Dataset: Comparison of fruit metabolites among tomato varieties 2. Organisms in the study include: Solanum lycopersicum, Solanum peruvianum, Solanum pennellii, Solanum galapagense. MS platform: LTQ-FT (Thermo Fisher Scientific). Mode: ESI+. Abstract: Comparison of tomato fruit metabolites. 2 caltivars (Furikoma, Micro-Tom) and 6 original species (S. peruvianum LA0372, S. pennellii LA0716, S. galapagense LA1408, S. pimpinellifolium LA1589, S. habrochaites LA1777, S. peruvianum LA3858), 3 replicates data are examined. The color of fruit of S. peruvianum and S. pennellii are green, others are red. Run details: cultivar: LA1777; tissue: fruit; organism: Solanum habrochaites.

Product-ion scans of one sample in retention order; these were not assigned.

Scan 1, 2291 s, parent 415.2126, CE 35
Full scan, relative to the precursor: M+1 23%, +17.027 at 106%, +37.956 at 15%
msms <- data.frame(mz = c(127.004, 133.101, 247.048, 259.060, 276.888, 295.109, 347.039, 396.236, 397.282, 406.705),
  intensity = c(32, 78, 33, 21, 50, 100, 23, 95, 53, 96))

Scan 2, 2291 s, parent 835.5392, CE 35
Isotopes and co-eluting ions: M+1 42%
msms <- data.frame(mz = c(682.244, 696.181, 696.921, 752.995, 794.265, 795.260, 802.894, 803.622, 817.826, 825.617),
  intensity = c(20, 63, 21, 81, 32, 28, 100, 51, 12, 12))

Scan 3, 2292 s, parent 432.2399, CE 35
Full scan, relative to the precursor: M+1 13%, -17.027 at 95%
msms <- data.frame(mz = c(268.322, 353.252, 391.181, 396.719, 402.387, 404.169, 414.506, 415.121, 422.130, 423.423),
  intensity = c(6, 5, 11, 5, 5, 6, 46, 100, 11, 16))

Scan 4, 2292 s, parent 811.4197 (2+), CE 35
msms <- data.frame(mz = c(666.651, 680.507, 723.005, 736.757, 737.469, 788.425, 793.647, 1066.500, 1164.656, 1165.555),
  intensity = c(11, 49, 12, 100, 33, 21, 11, 9, 7, 13))

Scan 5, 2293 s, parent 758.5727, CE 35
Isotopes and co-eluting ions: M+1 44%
msms <- data.frame(mz = c(422.216, 478.257, 479.302, 496.247, 502.107, 502.809, 573.275, 617.350, 671.497, 708.078),
  intensity = c(17, 18, 27, 100, 28, 12, 55, 26, 14, 10))

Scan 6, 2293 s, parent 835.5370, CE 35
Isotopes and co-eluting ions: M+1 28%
msms <- data.frame(mz = c(695.646, 696.309, 738.946, 752.685, 753.523, 794.120, 795.000, 802.749, 803.390, 817.617),
  intensity = c(19, 23, 26, 70, 24, 53, 26, 100, 57, 21))

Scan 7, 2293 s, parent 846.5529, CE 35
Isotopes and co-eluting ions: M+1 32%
msms <- data.frame(mz = c(599.540, 688.410, 715.476, 723.722, 728.479, 771.731, 772.596, 810.416, 817.157, 828.463),
  intensity = c(14, 14, 23, 14, 100, 46, 25, 54, 17, 94))

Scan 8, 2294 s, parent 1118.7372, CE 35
msms <- data.frame(mz = c(397.316, 485.213, 873.981, 955.885, 1058.713),
  intensity = c(100, 78, 65, 29, 33))

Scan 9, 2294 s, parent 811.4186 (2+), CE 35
msms <- data.frame(mz = c(666.230, 679.976, 680.592, 722.900, 736.761, 737.470, 788.305, 1164.454, 1165.479, 1222.546),
  intensity = c(11, 20, 37, 14, 100, 28, 21, 8, 16, 8))

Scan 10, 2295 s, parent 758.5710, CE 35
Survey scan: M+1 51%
msms <- data.frame(mz = c(343.253, 478.495, 496.381, 500.367, 502.368, 573.251, 660.295, 696.289, 715.512, 739.875),
  intensity = c(16, 29, 78, 14, 100, 40, 29, 14, 15, 15))

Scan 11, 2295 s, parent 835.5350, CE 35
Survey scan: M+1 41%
msms <- data.frame(mz = c(696.169, 697.211, 752.423, 753.055, 794.246, 795.040, 802.924, 803.882, 817.236, 817.857),
  intensity = c(57, 19, 18, 71, 68, 41, 100, 20, 14, 17))

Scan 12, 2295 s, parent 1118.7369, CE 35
msms <- data.frame(mz = c(609.328, 648.135, 666.115, 790.048, 869.738, 987.825, 1007.949, 1032.626, 1059.634, 1075.493),
  intensity = c(57, 46, 35, 99, 64, 35, 65, 100, 73, 85))

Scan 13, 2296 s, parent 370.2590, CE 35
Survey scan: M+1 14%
msms <- data.frame(mz = c(259.268, 276.237, 277.234, 282.142, 294.301, 300.269, 318.250, 328.186, 336.255, 352.313),
  intensity = c(55, 38, 100, 58, 66, 15, 36, 10, 52, 9))

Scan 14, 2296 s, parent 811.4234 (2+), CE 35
msms <- data.frame(mz = c(666.200, 680.264, 680.971, 722.885, 736.792, 737.482, 788.502, 793.581, 1066.466, 1165.490),
  intensity = c(15, 55, 15, 17, 100, 35, 22, 10, 10, 21))

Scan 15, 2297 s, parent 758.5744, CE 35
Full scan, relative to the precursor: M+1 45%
msms <- data.frame(mz = c(478.415, 496.011, 502.326, 540.162, 573.415, 578.587, 617.437, 669.397, 699.802, 740.579),
  intensity = c(21, 16, 49, 21, 100, 25, 24, 13, 20, 36))

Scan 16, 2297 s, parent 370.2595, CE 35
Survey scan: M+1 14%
msms <- data.frame(mz = c(259.193, 276.214, 277.221, 282.117, 293.234, 294.332, 300.280, 318.253, 336.355, 352.235),
  intensity = c(71, 36, 100, 57, 9, 68, 14, 31, 51, 9))

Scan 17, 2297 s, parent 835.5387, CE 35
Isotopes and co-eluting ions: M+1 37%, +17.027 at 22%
msms <- data.frame(mz = c(682.650, 696.232, 697.002, 752.797, 793.887, 794.624, 802.935, 804.103, 817.228, 817.869),
  intensity = c(21, 77, 16, 96, 28, 46, 100, 21, 37, 20))

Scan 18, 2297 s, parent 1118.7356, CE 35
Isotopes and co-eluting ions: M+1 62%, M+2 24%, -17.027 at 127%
msms <- data.frame(mz = c(666.285, 772.595, 794.586, 912.419, 1060.743, 1086.524, 1100.420),
  intensity = c(42, 37, 100, 49, 23, 85, 20))

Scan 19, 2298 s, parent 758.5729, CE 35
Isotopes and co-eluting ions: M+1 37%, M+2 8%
msms <- data.frame(mz = c(305.085, 496.380, 573.459, 599.567, 610.050, 616.844, 658.481, 662.850, 727.473, 740.299),
  intensity = c(43, 85, 100, 48, 39, 30, 28, 63, 40, 43))

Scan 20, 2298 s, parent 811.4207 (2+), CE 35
msms <- data.frame(mz = c(666.249, 680.370, 722.780, 736.437, 737.044, 788.324, 788.979, 793.603, 1164.450, 1165.526),
  intensity = c(14, 65, 13, 31, 100, 16, 9, 13, 8, 21))

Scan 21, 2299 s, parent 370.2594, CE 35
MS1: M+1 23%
msms <- data.frame(mz = c(259.246, 276.250, 277.292, 282.104, 294.310, 300.293, 318.237, 324.321, 328.194, 336.221),
  intensity = c(51, 33, 100, 60, 63, 14, 32, 12, 12, 48))

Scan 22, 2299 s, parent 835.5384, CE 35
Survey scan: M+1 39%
msms <- data.frame(mz = c(682.781, 696.222, 697.079, 753.023, 785.298, 794.076, 795.015, 803.007, 803.808, 817.654),
  intensity = c(10, 59, 17, 66, 9, 52, 21, 100, 11, 28))

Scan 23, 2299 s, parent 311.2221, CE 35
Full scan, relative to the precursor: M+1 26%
msms <- data.frame(mz = c(123.120, 125.043, 171.174, 211.126, 246.080, 247.078, 269.044, 283.032, 284.032, 293.218),
  intensity = c(10, 15, 95, 16, 12, 16, 10, 25, 13, 100))

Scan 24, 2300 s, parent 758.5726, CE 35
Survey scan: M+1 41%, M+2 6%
msms <- data.frame(mz = c(444.846, 478.312, 496.276, 502.484, 573.428, 575.510, 617.204, 661.908, 698.591, 740.343),
  intensity = c(15, 51, 93, 43, 100, 40, 17, 16, 23, 34))

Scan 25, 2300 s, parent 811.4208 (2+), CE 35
msms <- data.frame(mz = c(666.144, 680.203, 681.100, 722.761, 736.809, 737.541, 788.273, 793.678, 1164.524, 1165.484),
  intensity = c(15, 45, 15, 13, 100, 25, 17, 12, 11, 16))

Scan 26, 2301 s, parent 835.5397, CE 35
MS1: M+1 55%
msms <- data.frame(mz = c(682.137, 696.138, 697.008, 738.978, 752.825, 753.466, 794.176, 802.989, 817.373, 825.931),
  intensity = c(15, 41, 15, 13, 59, 14, 51, 100, 17, 12))

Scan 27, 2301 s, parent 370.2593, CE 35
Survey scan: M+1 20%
msms <- data.frame(mz = c(259.215, 276.297, 277.232, 282.134, 294.281, 300.274, 318.261, 324.350, 328.208, 336.357),
  intensity = c(55, 28, 100, 54, 52, 12, 34, 20, 12, 51))

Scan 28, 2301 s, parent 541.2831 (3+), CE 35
msms <- data.frame(mz = c(491.343, 497.786, 509.689, 525.647, 680.055, 736.505, 737.420),
  intensity = c(13, 3, 10, 4, 5, 100, 3))

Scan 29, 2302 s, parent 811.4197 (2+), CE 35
msms <- data.frame(mz = c(666.171, 680.352, 722.838, 736.761, 737.464, 788.289, 793.882, 1066.465, 1165.541, 1222.512),
  intensity = c(15, 66, 15, 100, 33, 20, 10, 10, 22, 11))

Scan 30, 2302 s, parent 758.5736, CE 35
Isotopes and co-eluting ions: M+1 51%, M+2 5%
msms <- data.frame(mz = c(478.108, 496.213, 502.381, 573.333, 575.521, 646.604, 654.313, 730.335, 735.253, 740.174),
  intensity = c(34, 42, 40, 100, 14, 11, 21, 19, 16, 18))

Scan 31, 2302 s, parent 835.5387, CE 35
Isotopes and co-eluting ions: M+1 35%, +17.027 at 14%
msms <- data.frame(mz = c(681.716, 682.692, 696.165, 696.860, 739.009, 752.715, 753.357, 794.306, 803.116, 817.452),
  intensity = c(9, 10, 36, 14, 10, 47, 32, 48, 100, 13))

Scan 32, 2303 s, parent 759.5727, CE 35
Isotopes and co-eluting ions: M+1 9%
msms <- data.frame(mz = c(441.380, 467.347, 478.136, 479.427, 496.515, 503.260, 539.364, 553.255, 604.902, 741.756),
  intensity = c(43, 90, 47, 85, 100, 73, 42, 51, 66, 85))

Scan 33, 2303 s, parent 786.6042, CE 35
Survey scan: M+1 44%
msms <- data.frame(mz = c(502.350, 506.427, 553.367, 558.558, 601.247, 610.381, 624.373, 645.644, 720.001, 768.528),
  intensity = c(40, 70, 100, 48, 56, 67, 49, 50, 45, 48))

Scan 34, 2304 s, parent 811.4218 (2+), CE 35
msms <- data.frame(mz = c(666.567, 680.268, 680.956, 723.037, 736.774, 737.445, 788.394, 789.115, 793.728, 1165.504),
  intensity = c(12, 61, 16, 16, 100, 34, 14, 10, 12, 18))

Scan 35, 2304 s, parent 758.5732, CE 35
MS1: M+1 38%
msms <- data.frame(mz = c(301.042, 478.411, 496.539, 502.497, 573.388, 617.398, 722.362, 726.377, 730.600, 740.329),
  intensity = c(14, 68, 20, 50, 100, 16, 26, 15, 18, 19))

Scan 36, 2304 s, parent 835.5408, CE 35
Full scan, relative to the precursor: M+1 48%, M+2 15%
msms <- data.frame(mz = c(696.215, 696.867, 739.004, 752.887, 794.242, 794.940, 802.852, 803.529, 817.226, 817.995),
  intensity = c(39, 8, 12, 100, 36, 16, 81, 39, 11, 12))

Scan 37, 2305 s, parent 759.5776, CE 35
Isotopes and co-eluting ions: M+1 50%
msms <- data.frame(mz = c(502.437, 503.578, 517.305, 574.365, 575.450, 581.906, 587.497, 621.652, 710.080, 741.279),
  intensity = c(100, 56, 34, 37, 27, 29, 55, 35, 48, 79))

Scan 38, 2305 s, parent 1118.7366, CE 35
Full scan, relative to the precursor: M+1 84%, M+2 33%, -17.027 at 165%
msms <- data.frame(mz = c(762.251, 777.062, 826.868, 936.418, 949.059, 1015.970, 1027.446, 1032.321, 1086.541, 1101.376),
  intensity = c(32, 44, 100, 28, 31, 41, 54, 33, 77, 36))

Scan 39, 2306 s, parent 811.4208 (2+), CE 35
msms <- data.frame(mz = c(666.204, 679.816, 680.455, 722.740, 736.783, 737.400, 788.611, 1164.533, 1165.518, 1222.565),
  intensity = c(13, 12, 53, 12, 100, 31, 23, 9, 19, 8))

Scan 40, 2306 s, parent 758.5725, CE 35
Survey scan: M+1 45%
msms <- data.frame(mz = c(502.420, 573.405, 594.874, 617.195, 624.578, 670.860, 722.375, 735.353, 740.088, 750.305),
  intensity = c(54, 100, 17, 33, 15, 17, 15, 17, 15, 18))

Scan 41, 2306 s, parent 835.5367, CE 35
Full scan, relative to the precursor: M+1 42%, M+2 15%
msms <- data.frame(mz = c(696.157, 697.121, 744.536, 752.788, 753.443, 794.420, 803.102, 817.234, 818.054, 826.182),
  intensity = c(32, 18, 8, 35, 28, 47, 100, 18, 9, 8))

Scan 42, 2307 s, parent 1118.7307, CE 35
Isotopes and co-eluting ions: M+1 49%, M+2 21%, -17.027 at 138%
msms <- data.frame(mz = c(484.122, 486.551, 858.083, 1058.438, 1100.596, 1101.416),
  intensity = c(18, 18, 39, 27, 100, 32))

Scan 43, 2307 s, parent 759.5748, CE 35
msms <- data.frame(mz = c(478.513, 496.249, 497.375, 503.489, 533.356, 551.317, 553.674, 574.485, 661.002, 741.090),
  intensity = c(86, 73, 100, 64, 57, 44, 64, 43, 26, 27))

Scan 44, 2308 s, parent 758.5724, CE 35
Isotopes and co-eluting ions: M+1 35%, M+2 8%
msms <- data.frame(mz = c(298.686, 478.529, 502.361, 555.344, 573.378, 575.465, 599.581, 624.351, 712.265, 740.251),
  intensity = c(17, 40, 85, 19, 100, 23, 21, 20, 17, 61))

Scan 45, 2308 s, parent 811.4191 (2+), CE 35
msms <- data.frame(mz = c(666.508, 679.811, 680.468, 723.013, 736.936, 788.535, 794.019, 1164.625, 1165.548, 1222.482),
  intensity = c(12, 6, 42, 11, 100, 18, 6, 6, 11, 6))

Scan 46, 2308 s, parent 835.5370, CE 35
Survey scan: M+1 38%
msms <- data.frame(mz = c(681.937, 696.356, 738.589, 752.864, 753.496, 794.424, 802.843, 803.583, 817.279, 826.018),
  intensity = c(12, 60, 20, 85, 24, 71, 100, 69, 37, 24))

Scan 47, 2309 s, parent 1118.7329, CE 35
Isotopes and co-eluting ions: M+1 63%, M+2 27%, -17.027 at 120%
msms <- data.frame(mz = c(429.099, 542.233, 654.181, 663.658, 725.358, 955.571),
  intensity = c(74, 85, 100, 100, 65, 70))

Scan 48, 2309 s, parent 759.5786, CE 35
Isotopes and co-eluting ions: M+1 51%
msms <- data.frame(mz = c(391.328, 467.415, 489.548, 496.377, 497.353, 502.411, 503.439, 520.483, 574.627, 741.419),
  intensity = c(40, 90, 47, 75, 74, 78, 100, 46, 62, 55))

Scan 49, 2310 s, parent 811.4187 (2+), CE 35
msms <- data.frame(mz = c(666.240, 680.231, 680.962, 722.819, 736.721, 737.453, 788.330, 793.619, 1165.576, 1222.511),
  intensity = c(14, 54, 16, 14, 100, 40, 17, 11, 18, 9))

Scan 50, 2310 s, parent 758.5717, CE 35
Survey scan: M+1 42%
msms <- data.frame(mz = c(478.406, 484.994, 496.571, 502.358, 526.837, 573.491, 575.646, 617.630, 739.695, 740.304),
  intensity = c(39, 13, 36, 29, 17, 100, 34, 18, 16, 48))

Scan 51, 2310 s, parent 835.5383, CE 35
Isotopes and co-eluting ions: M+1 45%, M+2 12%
msms <- data.frame(mz = c(682.503, 696.327, 752.677, 753.577, 794.222, 795.152, 802.948, 803.981, 817.281, 818.252),
  intensity = c(14, 45, 36, 11, 28, 16, 100, 12, 12, 14))

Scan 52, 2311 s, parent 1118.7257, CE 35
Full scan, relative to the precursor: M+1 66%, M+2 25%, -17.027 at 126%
msms <- data.frame(mz = c(609.413, 610.354, 833.262, 839.588, 860.653, 889.984, 939.601),
  intensity = c(71, 68, 100, 57, 50, 74, 59))

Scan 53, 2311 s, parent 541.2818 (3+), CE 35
msms <- data.frame(mz = c(491.348, 497.723, 509.666, 525.667, 582.896, 680.090, 736.492),
  intensity = c(12, 3, 10, 6, 2, 4, 100))

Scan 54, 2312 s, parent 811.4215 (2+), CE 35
msms <- data.frame(mz = c(666.421, 680.229, 680.962, 723.009, 736.780, 737.453, 788.300, 788.993, 1164.624, 1165.526),
  intensity = c(18, 49, 13, 15, 100, 33, 16, 10, 9, 17))

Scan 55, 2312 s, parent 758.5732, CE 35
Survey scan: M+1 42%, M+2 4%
msms <- data.frame(mz = c(281.117, 478.354, 496.315, 502.234, 541.246, 573.230, 583.490, 617.445, 740.196, 756.252),
  intensity = c(15, 21, 100, 36, 20, 56, 17, 47, 22, 16))

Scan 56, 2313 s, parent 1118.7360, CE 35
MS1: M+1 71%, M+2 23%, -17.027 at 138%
msms <- data.frame(mz = c(367.162, 430.521, 555.738, 632.359, 823.392, 866.263, 872.664, 891.347, 892.543),
  intensity = c(26, 32, 64, 42, 55, 100, 88, 61, 18))

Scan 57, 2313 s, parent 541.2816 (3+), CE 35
msms <- data.frame(mz = c(491.318, 497.712, 509.772, 525.648, 582.894, 679.852, 680.456, 736.513, 737.445),
  intensity = c(14, 2, 9, 8, 2, 3, 2, 100, 3))

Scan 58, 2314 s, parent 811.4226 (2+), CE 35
msms <- data.frame(mz = c(666.492, 680.237, 681.007, 722.773, 736.769, 737.514, 788.315, 788.948, 1164.613, 1165.543),
  intensity = c(12, 63, 18, 12, 100, 43, 22, 11, 11, 15))

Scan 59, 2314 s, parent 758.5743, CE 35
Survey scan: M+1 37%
msms <- data.frame(mz = c(478.332, 496.354, 502.338, 520.288, 563.109, 563.968, 573.286, 575.549, 730.428, 740.385),
  intensity = c(28, 55, 75, 27, 27, 20, 100, 22, 25, 35))

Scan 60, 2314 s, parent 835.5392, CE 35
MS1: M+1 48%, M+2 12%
msms <- data.frame(mz = c(682.233, 696.401, 752.689, 753.336, 793.700, 794.357, 794.969, 802.709, 803.470, 817.584),
  intensity = c(26, 94, 66, 51, 9, 56, 36, 100, 55, 25))

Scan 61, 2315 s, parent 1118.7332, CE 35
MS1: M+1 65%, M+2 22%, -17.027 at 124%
msms <- data.frame(mz = c(396.976, 638.226, 764.998, 925.870, 963.733, 1099.869, 1100.628),
  intensity = c(64, 100, 40, 80, 36, 47, 93))

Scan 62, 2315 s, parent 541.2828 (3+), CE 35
msms <- data.frame(mz = c(491.412, 497.879, 509.701, 525.804, 582.804, 679.798, 736.507),
  intensity = c(11, 3, 9, 3, 3, 3, 100))

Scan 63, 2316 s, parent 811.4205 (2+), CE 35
msms <- data.frame(mz = c(666.253, 680.232, 680.986, 722.762, 736.924, 788.448, 1066.463, 1164.552, 1165.494, 1222.584),
  intensity = c(11, 36, 10, 9, 100, 14, 6, 7, 16, 8))

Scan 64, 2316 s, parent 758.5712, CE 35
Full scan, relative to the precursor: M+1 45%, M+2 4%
msms <- data.frame(mz = c(478.382, 496.342, 502.066, 502.667, 533.270, 573.235, 601.600, 616.700, 719.242, 740.243),
  intensity = c(26, 43, 39, 26, 27, 100, 19, 21, 16, 51))

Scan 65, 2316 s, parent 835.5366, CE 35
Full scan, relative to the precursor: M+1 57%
msms <- data.frame(mz = c(696.253, 696.961, 738.769, 739.694, 752.933, 794.292, 795.072, 803.014, 803.901, 818.062),
  intensity = c(45, 18, 20, 10, 57, 55, 17, 100, 15, 16))

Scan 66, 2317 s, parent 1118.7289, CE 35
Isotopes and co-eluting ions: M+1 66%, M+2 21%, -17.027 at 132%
msms <- data.frame(mz = c(587.238, 609.270, 610.346, 806.489, 855.378, 936.476, 959.977, 1061.792, 1089.137, 1090.566),
  intensity = c(23, 68, 63, 100, 29, 24, 87, 26, 75, 53))

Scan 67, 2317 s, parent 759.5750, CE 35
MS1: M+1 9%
msms <- data.frame(mz = c(467.312, 496.444, 497.396, 503.218, 520.356, 533.292, 574.340, 587.476, 643.656, 741.411),
  intensity = c(71, 67, 78, 62, 41, 100, 42, 45, 31, 35))

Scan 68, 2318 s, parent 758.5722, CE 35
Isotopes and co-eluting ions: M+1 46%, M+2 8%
msms <- data.frame(mz = c(438.816, 451.534, 478.399, 489.317, 496.289, 502.301, 573.476, 596.591, 659.659, 740.409),
  intensity = c(19, 22, 44, 17, 100, 62, 83, 18, 37, 44))

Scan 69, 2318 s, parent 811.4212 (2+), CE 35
msms <- data.frame(mz = c(666.168, 680.393, 723.029, 736.332, 737.033, 788.501, 793.572, 1066.473, 1164.420, 1165.499),
  intensity = c(11, 57, 13, 13, 100, 22, 9, 8, 7, 17))

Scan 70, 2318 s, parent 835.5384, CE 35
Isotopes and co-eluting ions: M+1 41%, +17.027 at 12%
msms <- data.frame(mz = c(682.299, 696.161, 738.997, 752.689, 753.452, 794.419, 795.405, 802.784, 803.611, 817.531),
  intensity = c(17, 51, 16, 63, 32, 65, 14, 100, 56, 43))

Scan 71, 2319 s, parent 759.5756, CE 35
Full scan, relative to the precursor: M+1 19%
msms <- data.frame(mz = c(496.215, 497.348, 502.101, 503.459, 515.507, 520.885, 527.280, 529.888, 533.427, 587.460),
  intensity = c(66, 86, 87, 100, 45, 48, 74, 52, 78, 46))

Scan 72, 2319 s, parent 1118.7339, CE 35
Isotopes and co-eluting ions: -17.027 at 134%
msms <- data.frame(mz = c(776.507, 1072.378, 1082.423, 1084.316),
  intensity = c(33, 83, 100, 19))

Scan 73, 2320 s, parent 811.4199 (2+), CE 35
msms <- data.frame(mz = c(666.287, 680.380, 722.976, 736.776, 737.513, 788.412, 793.676, 1066.448, 1165.529, 1222.484),
  intensity = c(14, 68, 15, 100, 40, 21, 11, 8, 21, 9))

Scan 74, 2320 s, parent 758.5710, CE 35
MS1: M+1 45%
msms <- data.frame(mz = c(496.366, 502.179, 573.364, 575.417, 600.511, 617.491, 704.385, 740.130, 740.768, 741.404),
  intensity = c(100, 73, 75, 24, 18, 29, 18, 28, 19, 25))

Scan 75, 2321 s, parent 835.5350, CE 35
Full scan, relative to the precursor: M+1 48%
msms <- data.frame(mz = c(682.480, 696.179, 696.975, 752.754, 753.399, 794.288, 795.173, 803.014, 817.191, 826.231),
  intensity = c(10, 36, 15, 52, 15, 40, 13, 100, 8, 10))

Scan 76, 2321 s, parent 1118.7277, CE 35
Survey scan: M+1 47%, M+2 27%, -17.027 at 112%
msms <- data.frame(mz = c(365.148, 899.562, 909.280, 938.599, 979.394, 1030.180, 1086.482, 1087.110, 1099.245, 1100.538),
  intensity = c(46, 69, 75, 42, 37, 25, 32, 100, 53, 91))

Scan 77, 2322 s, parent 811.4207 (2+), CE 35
msms <- data.frame(mz = c(666.385, 680.414, 722.850, 736.816, 737.482, 788.566, 1066.435, 1164.589, 1165.595, 1222.579),
  intensity = c(15, 66, 13, 100, 39, 27, 8, 7, 20, 9))

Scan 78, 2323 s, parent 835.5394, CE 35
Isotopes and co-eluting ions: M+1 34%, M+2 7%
msms <- data.frame(mz = c(682.208, 695.808, 696.415, 752.705, 753.470, 794.334, 795.289, 802.961, 803.828, 817.335),
  intensity = c(29, 21, 49, 50, 20, 45, 13, 100, 24, 14))

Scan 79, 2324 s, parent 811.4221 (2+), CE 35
msms <- data.frame(mz = c(666.187, 680.370, 722.975, 736.777, 737.471, 788.520, 794.042, 1066.435, 1164.467, 1165.509),
  intensity = c(14, 58, 17, 100, 34, 22, 8, 9, 10, 19))

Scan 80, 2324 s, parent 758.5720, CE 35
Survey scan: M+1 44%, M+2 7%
msms <- data.frame(mz = c(467.261, 478.297, 496.407, 502.410, 503.317, 533.333, 548.432, 573.505, 624.091, 739.931),
  intensity = c(34, 46, 100, 97, 35, 49, 33, 81, 29, 56))

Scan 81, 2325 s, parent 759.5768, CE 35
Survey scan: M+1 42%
msms <- data.frame(mz = c(467.136, 479.030, 497.485, 503.500, 533.260, 574.381, 607.546, 724.058, 737.276, 739.399),
  intensity = c(93, 42, 65, 47, 100, 30, 44, 45, 34, 37))

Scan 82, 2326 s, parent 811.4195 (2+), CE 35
msms <- data.frame(mz = c(666.239, 680.384, 723.010, 736.754, 737.473, 788.488, 1164.550, 1165.521, 1166.499, 1222.546),
  intensity = c(14, 63, 17, 100, 39, 26, 8, 19, 7, 8))

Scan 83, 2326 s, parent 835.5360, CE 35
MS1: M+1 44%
msms <- data.frame(mz = c(682.305, 696.197, 697.078, 739.373, 752.741, 753.439, 794.249, 802.956, 817.113, 818.069),
  intensity = c(12, 40, 19, 13, 63, 23, 47, 100, 24, 21))

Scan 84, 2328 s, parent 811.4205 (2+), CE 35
msms <- data.frame(mz = c(666.489, 680.406, 722.822, 736.767, 737.504, 788.306, 788.973, 793.491, 1164.496, 1165.413),
  intensity = c(13, 74, 13, 100, 35, 14, 10, 9, 9, 23))

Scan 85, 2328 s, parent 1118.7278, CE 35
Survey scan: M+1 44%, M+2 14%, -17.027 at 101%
msms <- data.frame(mz = c(610.354, 624.512, 659.056, 747.803, 918.823),
  intensity = c(33, 41, 100, 74, 25))

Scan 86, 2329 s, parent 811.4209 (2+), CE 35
msms <- data.frame(mz = c(666.250, 680.233, 680.890, 722.813, 736.368, 736.983, 788.349, 793.570, 1165.530, 1222.504),
  intensity = c(11, 44, 10, 11, 11, 100, 14, 7, 17, 7))

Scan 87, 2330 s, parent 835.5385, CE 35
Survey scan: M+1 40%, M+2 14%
msms <- data.frame(mz = c(682.337, 696.362, 738.852, 752.779, 753.487, 794.315, 802.991, 803.972, 808.603, 817.359),
  intensity = c(28, 54, 7, 71, 30, 34, 100, 9, 8, 18))

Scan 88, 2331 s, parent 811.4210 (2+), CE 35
msms <- data.frame(mz = c(666.595, 680.395, 722.969, 736.748, 737.443, 788.437, 793.902, 1164.550, 1165.480, 1222.564),
  intensity = c(9, 58, 18, 100, 32, 18, 7, 10, 19, 10))

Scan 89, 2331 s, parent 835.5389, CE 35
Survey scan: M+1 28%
msms <- data.frame(mz = c(695.811, 696.639, 738.825, 744.620, 752.892, 794.327, 795.196, 802.853, 803.545, 817.580),
  intensity = c(14, 44, 20, 14, 99, 39, 14, 100, 36, 30))

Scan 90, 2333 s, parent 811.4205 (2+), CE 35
msms <- data.frame(mz = c(666.515, 680.246, 681.010, 722.748, 736.766, 737.468, 788.363, 1164.650, 1165.494, 1222.525),
  intensity = c(16, 59, 19, 13, 100, 37, 21, 11, 17, 12))

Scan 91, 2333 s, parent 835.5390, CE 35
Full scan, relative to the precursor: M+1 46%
msms <- data.frame(mz = c(682.192, 696.138, 696.989, 752.759, 753.591, 794.256, 795.241, 802.946, 817.551, 826.061),
  intensity = c(19, 35, 21, 65, 30, 71, 27, 100, 18, 20))

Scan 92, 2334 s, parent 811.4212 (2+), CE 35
msms <- data.frame(mz = c(666.247, 680.164, 680.932, 722.789, 736.764, 737.486, 788.310, 789.136, 793.761, 1165.518),
  intensity = c(13, 48, 17, 15, 100, 35, 17, 9, 11, 20))

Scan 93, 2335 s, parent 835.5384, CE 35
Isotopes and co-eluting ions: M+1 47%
msms <- data.frame(mz = c(682.560, 696.210, 697.016, 738.783, 752.894, 794.135, 795.106, 802.984, 817.155, 826.185),
  intensity = c(27, 40, 9, 10, 77, 43, 10, 100, 13, 14))

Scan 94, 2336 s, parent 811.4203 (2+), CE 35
msms <- data.frame(mz = c(666.340, 680.227, 681.009, 722.732, 736.950, 788.464, 793.594, 1066.456, 1165.523, 1222.535),
  intensity = c(12, 42, 14, 8, 100, 19, 7, 7, 15, 8))

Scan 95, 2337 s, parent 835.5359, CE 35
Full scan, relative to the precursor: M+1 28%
msms <- data.frame(mz = c(682.174, 683.102, 695.995, 696.627, 752.870, 753.949, 794.163, 802.782, 803.477, 817.426),
  intensity = c(39, 18, 38, 65, 98, 21, 61, 100, 57, 28))

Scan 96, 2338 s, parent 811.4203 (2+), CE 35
msms <- data.frame(mz = c(666.203, 666.978, 680.358, 723.204, 736.898, 737.888, 788.488, 1164.459, 1165.460, 1222.497),
  intensity = c(8, 5, 45, 9, 100, 5, 15, 8, 15, 6))

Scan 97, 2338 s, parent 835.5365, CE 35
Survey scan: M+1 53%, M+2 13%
msms <- data.frame(mz = c(682.242, 696.222, 696.991, 738.950, 752.702, 793.847, 794.525, 802.968, 803.985, 817.444),
  intensity = c(10, 34, 17, 11, 35, 14, 35, 100, 10, 15))

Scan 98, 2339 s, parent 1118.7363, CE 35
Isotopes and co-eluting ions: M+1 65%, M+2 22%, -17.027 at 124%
msms <- data.frame(mz = c(344.423, 616.058, 785.286, 926.365, 1043.233, 1071.326, 1074.689, 1075.722),
  intensity = c(64, 59, 39, 43, 61, 39, 100, 85))

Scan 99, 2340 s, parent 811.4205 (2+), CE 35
msms <- data.frame(mz = c(666.293, 680.387, 723.075, 736.924, 788.620, 793.680, 1066.501, 1164.455, 1165.508, 1222.562),
  intensity = c(10, 55, 10, 100, 15, 10, 7, 6, 16, 6))

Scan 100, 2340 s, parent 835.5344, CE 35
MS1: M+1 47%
msms <- data.frame(mz = c(682.044, 696.206, 697.065, 752.960, 794.198, 802.960, 804.009, 817.236, 817.907, 825.820),
  intensity = c(11, 29, 18, 83, 60, 100, 13, 14, 17, 11))

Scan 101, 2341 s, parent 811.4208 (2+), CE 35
msms <- data.frame(mz = c(666.434, 680.265, 680.975, 722.750, 736.771, 737.483, 788.538, 793.584, 1066.588, 1165.566),
  intensity = c(15, 53, 16, 15, 100, 38, 25, 11, 8, 24))

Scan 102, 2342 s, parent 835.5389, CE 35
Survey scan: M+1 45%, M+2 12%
msms <- data.frame(mz = c(682.068, 696.570, 738.910, 752.841, 753.736, 794.412, 802.852, 803.652, 818.339, 826.429),
  intensity = c(13, 46, 10, 70, 21, 100, 89, 17, 11, 10))

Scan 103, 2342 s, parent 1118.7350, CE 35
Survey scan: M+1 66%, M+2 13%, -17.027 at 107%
msms <- data.frame(mz = c(529.565, 682.209, 759.286, 884.211, 1101.023),
  intensity = c(64, 38, 100, 34, 88))

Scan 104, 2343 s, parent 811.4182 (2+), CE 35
msms <- data.frame(mz = c(666.247, 680.377, 722.832, 736.777, 737.480, 788.484, 1164.569, 1165.510, 1166.434, 1222.545),
  intensity = c(14, 58, 13, 100, 32, 22, 8, 19, 7, 8))

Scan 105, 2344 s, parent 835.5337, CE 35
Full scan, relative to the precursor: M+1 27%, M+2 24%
msms <- data.frame(mz = c(682.185, 696.373, 744.231, 752.961, 794.305, 802.838, 803.485, 817.449, 818.251, 826.174),
  intensity = c(18, 60, 14, 89, 44, 100, 21, 27, 8, 9))

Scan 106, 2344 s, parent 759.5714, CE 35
msms <- data.frame(mz = c(451.253, 467.263, 479.283, 496.324, 502.213, 533.432, 549.325, 553.925, 574.418, 740.998),
  intensity = c(34, 62, 100, 31, 22, 75, 33, 41, 36, 28))

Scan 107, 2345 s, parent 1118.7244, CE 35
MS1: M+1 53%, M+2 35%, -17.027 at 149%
msms <- data.frame(mz = c(627.286, 681.190, 813.875, 990.863, 1042.073, 1077.596, 1082.111, 1090.551, 1100.043),
  intensity = c(18, 9, 25, 83, 100, 100, 13, 28, 20))

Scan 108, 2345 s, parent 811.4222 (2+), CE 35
msms <- data.frame(mz = c(666.267, 679.819, 680.471, 722.989, 736.902, 737.962, 788.541, 1164.541, 1165.551, 1222.527),
  intensity = c(12, 8, 45, 13, 100, 6, 19, 6, 16, 6))

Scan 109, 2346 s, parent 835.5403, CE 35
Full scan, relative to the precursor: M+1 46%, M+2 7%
msms <- data.frame(mz = c(682.133, 696.329, 697.029, 752.792, 753.569, 794.272, 802.828, 803.635, 817.484, 825.768),
  intensity = c(21, 76, 16, 97, 31, 71, 100, 79, 25, 17))

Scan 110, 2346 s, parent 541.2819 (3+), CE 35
msms <- data.frame(mz = c(491.397, 497.812, 509.671, 525.668, 680.009, 736.513, 737.445),
  intensity = c(13, 4, 9, 4, 5, 100, 3))

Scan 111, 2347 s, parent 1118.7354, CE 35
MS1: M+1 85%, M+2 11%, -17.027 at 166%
msms <- data.frame(mz = c(449.134, 564.344, 591.453, 831.534, 917.365, 977.725, 990.466, 991.348, 1031.783, 1100.460),
  intensity = c(34, 21, 24, 21, 45, 18, 30, 39, 51, 100))

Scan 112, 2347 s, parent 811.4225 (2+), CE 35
msms <- data.frame(mz = c(666.572, 680.274, 680.968, 722.833, 736.902, 788.501, 794.034, 1066.420, 1164.560, 1165.555),
  intensity = c(10, 38, 12, 12, 100, 21, 6, 6, 7, 16))

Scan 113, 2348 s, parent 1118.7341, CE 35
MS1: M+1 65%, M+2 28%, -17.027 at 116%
msms <- data.frame(mz = c(419.409, 463.543, 862.307, 876.559, 935.699, 946.451, 975.555, 1002.500, 1100.851),
  intensity = c(18, 100, 97, 18, 15, 35, 47, 38, 88))

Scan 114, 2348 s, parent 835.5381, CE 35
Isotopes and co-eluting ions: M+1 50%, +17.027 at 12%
msms <- data.frame(mz = c(682.501, 696.319, 697.438, 752.835, 753.620, 794.256, 795.088, 802.933, 818.063, 826.107),
  intensity = c(11, 46, 10, 56, 15, 46, 12, 100, 12, 8))

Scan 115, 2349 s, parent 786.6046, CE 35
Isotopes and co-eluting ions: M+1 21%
msms <- data.frame(mz = c(401.074, 501.317, 502.551, 506.354, 521.723, 553.880, 601.601, 645.256, 735.957, 768.386),
  intensity = c(52, 44, 53, 79, 69, 73, 54, 100, 45, 95))

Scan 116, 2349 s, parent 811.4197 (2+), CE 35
msms <- data.frame(mz = c(666.596, 680.201, 680.856, 722.911, 736.760, 737.419, 788.416, 789.239, 793.489, 1165.620),
  intensity = c(19, 52, 20, 15, 100, 33, 21, 9, 10, 19))

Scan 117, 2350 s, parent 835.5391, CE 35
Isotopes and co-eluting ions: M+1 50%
msms <- data.frame(mz = c(682.342, 696.190, 696.903, 752.920, 794.370, 795.444, 803.027, 804.165, 817.508, 826.022),
  intensity = c(7, 32, 20, 82, 37, 10, 100, 11, 14, 7))

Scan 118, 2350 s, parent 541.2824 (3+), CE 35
msms <- data.frame(mz = c(491.367, 497.885, 509.651, 525.647, 583.069, 679.822, 736.502, 737.450),
  intensity = c(16, 4, 7, 7, 2, 4, 100, 4))
